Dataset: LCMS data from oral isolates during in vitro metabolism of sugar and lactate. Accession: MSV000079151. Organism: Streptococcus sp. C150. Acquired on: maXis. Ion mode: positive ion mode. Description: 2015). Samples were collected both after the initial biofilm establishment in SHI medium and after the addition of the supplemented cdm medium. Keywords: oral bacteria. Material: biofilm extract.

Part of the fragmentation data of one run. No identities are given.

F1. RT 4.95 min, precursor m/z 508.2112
(93.054, 12); (130.066, 13); (136.950, 11); (192.088, 16); (218.076, 11); (242.984, 18); (262.127, 12); (272.129, 15); (273.122, 39); (284.113, 13); (296.003, 12); (298.040, 12); (304.107, 11); (320.270, 17); (329.159, 21); (333.155, 11); (339.077, 15); (364.025, 14); (373.159, 14); (375.683, 12); (377.142, 13); (382.105, 13); (385.159, 11); (425.833, 13); (464.213, 43); (465.213, 14); (505.153, 12); (508.204, 100)

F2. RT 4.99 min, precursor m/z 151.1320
(94.074, 4); (120.080, 8); (132.005, 6); (134.097, 39); (135.104, 100); (136.109, 7); (151.130, 16)

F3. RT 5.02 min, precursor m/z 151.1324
(93.067, 5); (107.077, 5); (110.972, 4); (111.010, 6); (117.054, 5); (119.073, 5); (120.081, 15); (121.086, 7); (122.101, 6); (128.017, 7); (130.968, 5); (131.988, 5); (132.005, 9); (132.080, 5); (134.097, 29); (135.104, 100); (136.109, 6); (151.130, 57)

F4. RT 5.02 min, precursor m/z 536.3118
(98.067, 7); (126.053, 10); (127.049, 10); (130.048, 9); (176.069, 9); (201.058, 8); (210.112, 7); (212.119, 10); (212.908, 9); (229.156, 64); (232.074, 8); (249.052, 10); (271.142, 11); (291.079, 11); (299.072, 11); (317.910, 10); (325.154, 9); (326.206, 100); (327.210, 34); (328.213, 18); (350.089, 12); (364.219, 8); (399.096, 11); (408.132, 7); (419.174, 9); (473.024, 11); (494.167, 11); (534.692, 11)

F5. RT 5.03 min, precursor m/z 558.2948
(120.077, 65); (151.087, 61); (169.136, 66); (183.088, 71); (220.082, 89); (232.126, 71); (251.148, 68); (302.973, 59); (308.073, 73); (311.260, 80); (320.876, 70); (328.075, 79); (348.185, 59); (349.203, 59); (383.160, 87); (401.772, 65); (408.128, 70); (415.697, 72); (423.074, 89); (424.934, 63); (438.222, 81); (455.041, 68); (470.521, 86); (475.937, 70); (478.293, 79); (512.299, 70); (514.333, 73); (514.757, 100)

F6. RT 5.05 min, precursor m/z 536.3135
(183.111, 10); (208.069, 11); (229.157, 29); (239.962, 11); (244.096, 11); (261.142, 12); (298.126, 14); (311.151, 9); (324.985, 9); (326.209, 100); (327.203, 14); (328.210, 14); (329.211, 9); (331.892, 13); (332.153, 10); (334.966, 12); (376.177, 12); (389.171, 14); (402.866, 12); (422.202, 12); (441.143, 11); (446.934, 10); (485.124, 9); (493.802, 12); (519.201, 10); (521.380, 11); (525.902, 15); (527.903, 14)

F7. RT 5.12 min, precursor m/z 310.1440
(94.026, 5); (112.040, 6); (119.082, 7); (120.083, 6); (122.025, 35); (140.035, 34); (151.050, 82); (152.053, 12); (153.059, 7); (178.034, 6); (179.045, 100); (180.052, 6); (185.886, 5); (189.121, 7); (196.083, 6); (228.114, 5); (229.125, 6); (231.069, 5); (236.054, 5); (246.205, 5); (248.120, 6); (265.139, 6); (267.165, 5); (279.070, 6); (281.099, 6); (287.147, 6); (292.136, 5); (308.152, 7)

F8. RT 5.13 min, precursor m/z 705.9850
(166.165, 14); (255.118, 10); (302.063, 10); (367.939, 14); (390.130, 9); (392.153, 10); (410.967, 10); (415.077, 11); (441.289, 11); (474.948, 14); (508.881, 10); (509.160, 10); (518.013, 14); (536.078, 10); (540.011, 21); (552.495, 11); (566.907, 11); (584.002, 12); (602.562, 13); (628.857, 10); (628.917, 11); (644.003, 100); (645.014, 22); (646.006, 9); (646.238, 11); (656.157, 12); (659.955, 10); (662.176, 9)

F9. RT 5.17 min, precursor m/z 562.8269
(118.085, 25); (171.149, 73); (199.108, 52); (199.143, 42); (217.132, 42); (227.103, 58); (229.115, 20); (245.127, 22); (246.134, 19); (247.128, 25); (340.693, 23); (342.180, 43); (344.181, 100); (345.183, 22); (358.207, 22); (359.216, 24); (375.237, 19); (391.735, 21); (405.213, 65); (427.272, 23); (455.258, 25); (463.753, 65); (464.255, 48); (464.755, 22); (472.237, 25); (472.289, 24); (504.278, 27); (555.319, 23)

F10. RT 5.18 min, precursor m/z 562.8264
(118.087, 23); (120.080, 30); (171.149, 59); (199.109, 38); (199.142, 65); (227.102, 31); (229.117, 24); (245.119, 27); (296.196, 15); (298.212, 16); (326.169, 15); (342.184, 42); (344.181, 100); (345.185, 19); (375.238, 20); (391.210, 22); (405.212, 15); (405.713, 22); (427.271, 23); (455.262, 39); (456.267, 15); (463.753, 44); (464.253, 56); (464.755, 38); (472.241, 17); (472.287, 23); (473.238, 18); (473.297, 18)

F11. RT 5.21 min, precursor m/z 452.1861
(102.076, 5); (174.888, 6); (185.143, 6); (202.954, 4); (224.029, 5); (225.063, 5); (229.152, 5); (231.087, 4); (242.038, 4); (252.060, 5); (278.064, 5); (283.972, 7); (310.993, 6); (326.998, 5); (334.992, 5); (339.096, 20); (340.107, 5); (342.081, 6); (342.236, 5); (359.249, 5); (386.060, 5); (387.160, 7); (392.137, 5); (403.665, 6); (423.307, 6); (445.131, 5); (450.210, 6); (452.180, 100)

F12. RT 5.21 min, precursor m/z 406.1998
(143.902, 52); (157.110, 60); (178.085, 45); (193.060, 50); (193.080, 46); (199.017, 39); (201.106, 54); (240.101, 76); (251.978, 39); (261.159, 47); (268.119, 49); (299.030, 49); (303.067, 52); (307.125, 100); (308.124, 53); (309.128, 40); (315.138, 50); (323.123, 50); (334.996, 61); (339.216, 49); (344.110, 52); (348.089, 48); (357.226, 41); (360.245, 61); (364.017, 62); (368.672, 61); (372.146, 40); (404.157, 44)

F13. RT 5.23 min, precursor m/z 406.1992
(138.054, 8); (160.085, 9); (165.063, 9); (170.058, 9); (171.153, 9); (175.956, 9); (185.957, 10); (197.124, 12); (201.160, 10); (202.087, 10); (210.075, 9); (210.115, 10); (229.152, 8); (243.937, 9); (261.149, 10); (290.173, 9); (302.084, 12); (307.121, 14); (317.119, 9); (326.915, 9); (333.259, 10); (348.059, 10); (349.925, 10); (381.192, 8); (388.226, 9); (389.266, 9); (404.181, 9); (406.195, 100)

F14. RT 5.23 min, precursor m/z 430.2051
(170.064, 13); (174.060, 12); (191.124, 10); (193.069, 12); (202.058, 16); (207.194, 11); (218.120, 10); (229.153, 100); (246.140, 13); (247.970, 11); (260.927, 12); (267.071, 11); (271.111, 11); (286.028, 12); (291.072, 12); (300.110, 13); (301.106, 22); (328.139, 13); (337.971, 13); (341.893, 11); (343.205, 10); (343.931, 12); (381.989, 10); (387.246, 12); (412.175, 10); (415.920, 14); (428.168, 11); (428.202, 14)

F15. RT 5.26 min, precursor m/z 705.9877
(185.103, 11); (244.093, 12); (260.137, 11); (347.072, 10); (350.961, 13); (359.257, 14); (370.999, 12); (455.138, 11); (460.816, 10); (463.143, 12); (502.076, 13); (515.286, 11); (541.603, 12); (546.291, 12); (558.189, 11); (602.017, 28); (602.362, 11); (608.272, 11); (623.216, 10); (628.488, 14); (638.461, 12); (644.010, 100); (645.007, 25); (646.003, 11); (647.271, 12); (662.294, 14); (667.981, 11); (688.191, 10)

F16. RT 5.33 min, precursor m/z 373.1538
(173.974, 48); (198.061, 91); (198.976, 62); (200.077, 49); (227.888, 50); (232.988, 58); (255.933, 56); (267.136, 47); (276.980, 45); (313.198, 47); (319.000, 47); (326.998, 49); (327.163, 47); (327.999, 85); (328.991, 50); (337.998, 97); (339.001, 100); (342.085, 50); (349.002, 96); (351.006, 55); (355.142, 92); (358.001, 56); (358.092, 56); (358.676, 46); (359.438, 47); (373.149, 47)

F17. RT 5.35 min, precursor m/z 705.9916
(136.062, 11); (244.148, 9); (290.099, 13); (339.080, 13); (373.141, 9); (404.061, 10); (405.250, 10); (475.937, 11); (485.081, 10); (496.979, 11); (516.190, 14); (518.734, 13); (529.175, 10); (538.020, 11); (555.957, 9); (597.016, 10); (598.145, 9); (602.015, 12); (607.355, 10); (611.826, 10); (637.285, 11); (644.009, 100); (645.014, 24); (646.014, 11); (656.860, 13); (665.714, 11); (668.027, 10); (705.985, 20)

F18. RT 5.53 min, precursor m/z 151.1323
(106.065, 4); (118.987, 5); (120.080, 5); (128.972, 4); (132.004, 4); (134.096, 28); (135.104, 100); (136.108, 15); (151.130, 24)

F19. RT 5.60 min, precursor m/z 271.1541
(100.989, 81); (128.988, 91); (138.126, 62); (149.061, 49); (158.963, 77); (173.017, 43); (174.984, 98); (177.048, 69); (183.097, 72); (184.138, 55); (188.951, 42); (189.020, 55); (189.043, 98); (201.027, 71); (210.903, 58); (212.960, 89); (219.076, 63); (223.018, 89); (225.070, 54); (227.030, 89); (233.009, 68); (240.981, 66); (245.098, 69); (248.951, 38); (252.101, 100); (253.256, 58)

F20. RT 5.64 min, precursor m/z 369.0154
(120.977, 71); (128.967, 66); (136.060, 70); (168.009, 66); (185.949, 58); (191.185, 64); (213.091, 61); (238.119, 69); (248.089, 61); (268.057, 59); (294.085, 71); (297.999, 86); (308.933, 71); (313.943, 97); (330.006, 77); (330.990, 65); (331.958, 100); (336.137, 58); (337.382, 64); (338.994, 88); (339.117, 77); (345.095, 65); (348.012, 62); (358.009, 68)

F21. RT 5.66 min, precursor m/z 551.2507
(223.985, 10); (227.129, 13); (236.161, 10); (255.108, 14); (271.322, 10); (279.819, 10); (281.099, 20); (295.154, 12); (302.029, 10); (305.089, 11); (307.242, 9); (317.899, 10); (323.094, 17); (341.108, 10); (363.230, 9); (373.164, 10); (403.186, 10); (420.149, 20); (429.917, 9); (433.196, 10); (437.183, 11); (438.166, 20); (439.162, 10); (443.064, 10); (468.357, 10); (528.992, 12); (533.236, 13); (551.247, 100)

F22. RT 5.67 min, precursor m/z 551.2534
(138.050, 24); (154.081, 22); (179.055, 22); (204.952, 25); (235.137, 30); (249.121, 23); (254.248, 22); (255.109, 23); (296.105, 23); (305.085, 25); (306.093, 24); (307.102, 24); (323.099, 81); (324.118, 23); (326.059, 22); (329.139, 26); (341.109, 52); (349.144, 25); (364.198, 41); (365.200, 23); (412.110, 25); (420.148, 50); (422.153, 25); (438.161, 96); (439.158, 23); (457.868, 29); (468.744, 27); (533.233, 100)

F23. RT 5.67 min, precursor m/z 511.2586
(130.063, 35); (131.069, 10); (147.087, 12); (188.839, 10); (227.118, 100); (228.121, 34); (229.153, 28); (230.160, 10); (240.965, 9); (244.108, 11); (255.112, 99); (256.113, 30); (281.082, 10); (283.108, 71); (284.111, 35); (312.100, 10); (338.088, 12); (344.127, 10); (362.694, 10); (380.160, 32); (381.156, 13); (382.156, 10); (391.672, 10); (401.067, 11); (416.838, 11); (422.898, 10); (493.239, 12); (511.258, 16)

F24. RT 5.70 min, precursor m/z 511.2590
(126.095, 11); (130.066, 45); (158.065, 12); (187.126, 11); (227.119, 100); (228.123, 21); (229.132, 13); (229.156, 56); (255.111, 58); (256.119, 16); (283.109, 45); (284.132, 26); (317.853, 12); (318.663, 11); (331.218, 12); (344.208, 11); (380.162, 15); (381.168, 20); (395.918, 14); (437.989, 13); (440.195, 12); (448.337, 13); (456.009, 12); (465.228, 12); (499.146, 14); (509.214, 12); (509.263, 11); (511.257, 11)

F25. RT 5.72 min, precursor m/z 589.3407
(120.081, 11); (151.047, 12); (163.052, 14); (164.052, 11); (198.115, 10); (219.111, 21); (229.157, 28); (236.136, 16); (237.118, 12); (237.141, 23); (264.136, 36); (265.139, 24); (287.043, 13); (309.955, 10); (322.100, 11); (326.207, 100); (386.968, 15); (413.926, 10); (444.041, 12); (444.217, 12); (458.239, 11); (467.229, 12); (471.264, 13); (482.345, 12); (507.935, 15); (536.055, 12); (580.300, 11); (589.349, 12)

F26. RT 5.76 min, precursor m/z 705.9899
(135.001, 12); (237.978, 16); (246.037, 11); (315.187, 17); (346.153, 14); (360.204, 12); (438.468, 12); (442.984, 13); (445.203, 12); (489.404, 13); (497.263, 14); (538.925, 13); (549.711, 11); (555.034, 14); (559.464, 12); (559.821, 13); (574.958, 12); (579.002, 12); (599.241, 15); (603.030, 15); (615.001, 12); (619.163, 14); (636.536, 12); (642.389, 11); (644.008, 100); (645.013, 15); (648.259, 12); (705.984, 23)

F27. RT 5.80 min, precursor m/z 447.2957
(137.041, 10); (139.129, 10); (144.002, 11); (167.012, 10); (193.052, 11); (197.133, 13); (236.164, 11); (263.160, 17); (295.096, 10); (295.195, 10); (297.100, 14); (299.895, 13); (303.178, 12); (308.157, 17); (310.201, 10); (331.153, 11); (332.212, 12); (350.227, 13); (351.890, 12); (364.132, 10); (376.138, 15); (385.064, 13); (415.016, 14); (416.859, 13); (424.766, 10); (426.836, 11); (429.150, 10); (447.293, 100)

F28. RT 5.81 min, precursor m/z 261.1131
(105.940, 42); (112.992, 60); (117.960, 35); (124.940, 46); (124.994, 47); (131.998, 34); (140.997, 42); (153.956, 35); (163.070, 39); (180.949, 35); (183.951, 41); (185.976, 46); (191.901, 40); (197.077, 34); (197.977, 36); (201.107, 37); (201.937, 37); (210.883, 36); (212.917, 39); (219.059, 32); (220.960, 46); (222.121, 31); (233.107, 46); (243.176, 36); (253.123, 46); (257.109, 31); (259.005, 34); (259.140, 100)

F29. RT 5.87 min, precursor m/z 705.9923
(195.084, 16); (229.120, 12); (229.963, 13); (245.117, 12); (295.062, 12); (308.195, 12); (316.978, 14); (346.879, 18); (376.015, 12); (431.892, 12); (433.121, 12); (453.531, 13); (472.747, 14); (473.964, 14); (476.241, 13); (499.796, 11); (508.981, 14); (518.141, 12); (566.651, 14); (582.037, 17); (600.021, 12); (622.831, 12); (627.670, 13); (628.488, 13); (632.987, 13); (643.838, 12); (644.013, 100); (645.013, 15)

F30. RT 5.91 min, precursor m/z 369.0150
(146.025, 58); (164.956, 57); (166.008, 49); (229.924, 51); (270.094, 49); (274.126, 58); (288.978, 69); (289.106, 49); (297.989, 86); (303.167, 58); (309.045, 51); (312.951, 59); (334.992, 49); (337.105, 67); (338.030, 74); (338.949, 62); (339.000, 61); (340.008, 54); (348.006, 100); (348.111, 51); (350.335, 53); (354.767, 61); (355.956, 61); (358.011, 58); (367.100, 48)

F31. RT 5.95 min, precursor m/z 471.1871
(144.081, 8); (192.936, 8); (195.060, 7); (203.953, 7); (231.093, 7); (259.130, 8); (262.099, 7); (265.000, 7); (277.099, 7); (281.097, 14); (282.100, 8); (282.917, 8); (299.110, 12); (300.126, 8); (322.136, 12); (326.117, 9); (339.059, 8); (346.953, 8); (361.107, 7); (367.132, 9); (385.143, 8); (386.142, 8); (387.238, 8); (411.089, 8); (413.258, 7); (421.961, 7); (464.098, 11); (471.182, 100)

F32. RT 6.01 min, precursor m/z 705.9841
(112.067, 12); (169.133, 12); (197.018, 15); (321.954, 14); (360.193, 11); (369.900, 18); (372.922, 12); (399.144, 13); (405.655, 11); (488.185, 16); (500.735, 12); (515.941, 13); (550.938, 12); (553.970, 13); (563.604, 12); (589.140, 16); (598.802, 12); (609.397, 13); (617.158, 12); (622.016, 12); (644.005, 100); (645.016, 32); (646.018, 17); (648.294, 11); (649.196, 12); (649.678, 11); (666.156, 12); (705.986, 14)

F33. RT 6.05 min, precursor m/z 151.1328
(106.065, 4); (120.081, 10); (134.096, 47); (135.104, 100); (136.108, 14); (137.109, 7); (151.130, 24)

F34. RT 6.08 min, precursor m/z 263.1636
(101.952, 19); (105.944, 19); (117.968, 21); (129.069, 14); (134.978, 15); (135.054, 18); (140.995, 14); (159.079, 20); (174.039, 18); (179.970, 15); (187.022, 14); (187.932, 14); (188.965, 21); (195.048, 18); (201.112, 16); (205.046, 14); (209.951, 15); (219.147, 20); (220.032, 21); (221.973, 16); (222.005, 21); (223.071, 20); (227.030, 14); (230.051, 15); (234.820, 20); (247.237, 18); (261.129, 34); (263.160, 100)

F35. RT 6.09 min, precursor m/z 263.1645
(101.948, 15); (134.947, 11); (135.000, 10); (145.017, 8); (157.083, 9); (164.001, 7); (166.021, 7); (170.069, 8); (175.075, 8); (177.080, 12); (181.157, 8); (181.957, 8); (189.055, 9); (193.005, 9); (200.002, 8); (215.977, 8); (216.141, 9); (229.019, 8); (231.986, 8); (234.168, 9); (240.101, 8); (241.986, 10); (242.060, 9); (243.064, 9); (258.074, 8); (261.111, 16); (261.134, 14); (263.163, 100)

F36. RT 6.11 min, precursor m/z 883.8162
(185.133, 16); (229.113, 12); (251.167, 11); (261.099, 12); (263.161, 100); (264.164, 14); (312.170, 14); (340.162, 10); (342.155, 10); (350.875, 13); (421.246, 11); (426.244, 13); (458.516, 16); (512.024, 10); (622.026, 17); (626.235, 10); (631.205, 12); (644.008, 10); (670.869, 13); (681.306, 14); (715.724, 12); (734.868, 15); (751.377, 10); (769.835, 16); (821.257, 11); (822.052, 10); (844.512, 10); (852.338, 13)

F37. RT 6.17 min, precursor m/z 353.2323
(107.086, 7); (109.052, 7); (143.883, 6); (159.037, 7); (165.053, 6); (178.040, 6); (186.008, 6); (191.953, 8); (199.926, 7); (205.120, 7); (226.970, 7); (235.113, 6); (248.032, 7); (269.085, 6); (270.117, 6); (282.134, 7); (288.119, 7); (296.901, 6); (311.200, 6); (317.217, 7); (329.941, 7); (333.136, 9); (336.265, 7); (345.099, 7); (348.102, 8); (351.177, 7); (351.212, 10); (353.228, 100)

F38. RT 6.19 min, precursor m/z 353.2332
(105.070, 4); (140.981, 4); (167.046, 4); (167.100, 5); (174.902, 4); (179.005, 5); (182.959, 4); (192.036, 6); (192.964, 5); (217.066, 4); (218.041, 4); (236.057, 4); (240.092, 4); (243.928, 5); (254.125, 5); (254.172, 5); (256.918, 4); (288.085, 5); (288.927, 4); (292.126, 4); (303.178, 6); (328.003, 4); (331.240, 4); (335.214, 4); (343.670, 4); (351.048, 5); (351.206, 4); (353.230, 100)

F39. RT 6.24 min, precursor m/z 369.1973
(126.053, 37); (181.077, 35); (195.905, 38); (229.942, 42); (233.937, 36); (246.921, 33); (267.113, 38); (268.987, 68); (276.983, 42); (288.929, 44); (292.065, 35); (296.256, 35); (297.978, 39); (324.204, 33); (327.207, 39); (327.956, 35); (329.060, 36); (329.168, 36); (329.880, 57); (336.060, 39); (338.993, 39); (340.008, 33); (348.008, 35); (348.996, 61); (369.194, 100)

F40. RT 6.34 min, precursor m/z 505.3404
(133.086, 56); (166.093, 72); (230.969, 64); (236.966, 59); (293.088, 83); (295.188, 53); (297.103, 48); (310.121, 100); (311.102, 46); (317.162, 46); (328.103, 45); (341.253, 52); (353.984, 60); (380.202, 54); (386.045, 55); (389.961, 56); (391.204, 47); (408.486, 45); (415.990, 46); (422.391, 49); (427.729, 66); (428.013, 55); (449.796, 51); (453.204, 44); (484.879, 47); (489.183, 61); (496.256, 61); (497.742, 67)

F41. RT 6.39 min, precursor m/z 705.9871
(184.073, 10); (198.179, 10); (211.135, 9); (350.857, 11); (353.089, 9); (372.911, 11); (393.096, 10); (412.914, 9); (415.908, 13); (449.176, 12); (452.197, 9); (477.902, 10); (488.259, 10); (498.097, 10); (508.271, 10); (518.022, 11); (524.999, 9); (562.532, 9); (572.231, 12); (575.230, 10); (609.323, 10); (615.154, 11); (628.169, 10); (634.169, 9); (639.960, 9); (644.010, 100); (645.019, 17); (661.300, 10)

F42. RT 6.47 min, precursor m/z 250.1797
(109.102, 11); (120.084, 11); (122.027, 11); (127.112, 15); (131.003, 11); (153.063, 16); (162.073, 12); (162.915, 10); (162.938, 14); (165.074, 12); (171.046, 11); (177.981, 13); (179.066, 11); (184.943, 10); (185.054, 12); (186.046, 11); (203.059, 12); (204.081, 10); (207.108, 12); (211.146, 10); (214.160, 11); (217.087, 14); (226.952, 14); (229.086, 13); (234.116, 10); (235.125, 12); (237.107, 17); (250.178, 100)

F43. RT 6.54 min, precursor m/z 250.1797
(124.991, 9); (130.066, 8); (132.043, 8); (132.912, 8); (137.041, 10); (138.967, 10); (141.956, 9); (142.017, 7); (154.163, 9); (157.013, 9); (166.935, 15); (166.992, 9); (168.944, 9); (176.064, 10); (178.987, 7); (184.954, 8); (198.090, 7); (199.009, 10); (205.074, 8); (205.931, 8); (206.940, 9); (207.054, 10); (212.981, 8); (217.953, 7); (232.917, 10); (240.969, 9); (241.729, 9); (250.178, 100)

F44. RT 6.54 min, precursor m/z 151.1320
(119.073, 4); (120.082, 7); (132.005, 7); (134.097, 34); (135.105, 100); (136.108, 20); (151.131, 28)

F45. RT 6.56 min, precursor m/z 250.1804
(101.947, 4); (135.119, 4); (151.033, 5); (152.119, 5); (159.102, 6); (162.991, 4); (167.082, 6); (168.924, 4); (170.108, 5); (173.080, 4); (176.027, 8); (184.949, 5); (186.938, 4); (188.927, 4); (191.033, 7); (199.068, 4); (206.942, 4); (207.934, 5); (213.074, 6); (228.101, 11); (232.120, 7); (233.061, 3); (237.972, 7); (240.876, 5); (244.105, 4); (247.005, 5); (248.089, 3); (250.178, 100)

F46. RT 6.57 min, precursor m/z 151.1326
(91.056, 4); (105.074, 6); (106.065, 4); (108.081, 5); (118.064, 5); (120.081, 17); (121.091, 5); (128.956, 5); (132.005, 10); (132.085, 5); (134.097, 55); (134.892, 5); (135.104, 100); (136.107, 27); (148.113, 5); (151.132, 39)

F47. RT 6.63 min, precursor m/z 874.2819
(250.181, 25); (254.052, 14); (273.112, 9); (299.117, 10); (326.203, 12); (500.125, 9); (562.712, 12); (563.926, 12); (592.154, 12); (593.181, 12); (616.171, 15); (623.057, 12); (626.584, 12); (637.220, 9); (638.391, 13); (717.035, 15); (721.220, 9); (723.958, 9); (762.405, 11); (767.105, 9); (810.333, 12); (812.107, 9); (815.272, 11); (859.255, 10); (860.218, 12); (871.244, 10); (872.283, 15); (874.281, 100)

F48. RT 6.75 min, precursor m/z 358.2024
(99.080, 10); (102.949, 8); (133.063, 9); (167.066, 14); (192.986, 11); (210.066, 9); (214.083, 9); (255.004, 10); (262.108, 9); (265.042, 8); (272.073, 8); (279.057, 10); (280.969, 12); (294.939, 8); (298.078, 10); (301.145, 9); (313.032, 10); (313.109, 9); (313.959, 9); (314.252, 9); (319.096, 9); (327.127, 11); (331.186, 9); (333.050, 10); (333.177, 11); (350.108, 9); (356.163, 9); (358.198, 100)

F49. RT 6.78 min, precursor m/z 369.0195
(111.061, 66); (164.954, 57); (181.013, 59); (181.101, 58); (183.072, 54); (195.104, 50); (203.135, 60); (208.112, 58); (238.110, 58); (274.004, 50); (277.059, 51); (310.979, 54); (311.095, 58); (315.000, 57); (320.990, 69); (324.225, 60); (325.937, 55); (328.993, 55); (331.954, 52); (334.384, 54); (337.993, 54); (343.109, 55); (344.186, 53); (352.398, 51); (353.722, 63); (358.012, 100); (367.122, 80)

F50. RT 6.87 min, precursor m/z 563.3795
(135.005, 11); (153.055, 11); (175.091, 11); (201.118, 8); (212.990, 10); (221.155, 9); (238.971, 12); (240.996, 11); (285.127, 12); (298.958, 9); (335.120, 10); (335.218, 9); (345.136, 11); (347.154, 11); (375.964, 10); (381.072, 12); (411.149, 8); (424.336, 13); (426.018, 13); (427.659, 13); (427.930, 10); (487.477, 9); (504.572, 11); (542.947, 9); (544.232, 9); (553.965, 8); (560.297, 11); (563.374, 100)

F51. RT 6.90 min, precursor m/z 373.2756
(120.081, 37); (121.981, 51); (125.058, 43); (149.010, 42); (186.970, 38); (194.926, 36); (194.990, 40); (205.120, 37); (215.097, 38); (230.936, 38); (233.090, 79); (247.935, 37); (254.931, 45); (270.978, 41); (328.991, 46); (335.943, 44); (338.941, 44); (339.003, 60); (340.001, 38); (348.005, 37); (349.000, 100); (357.437, 38); (371.189, 39)
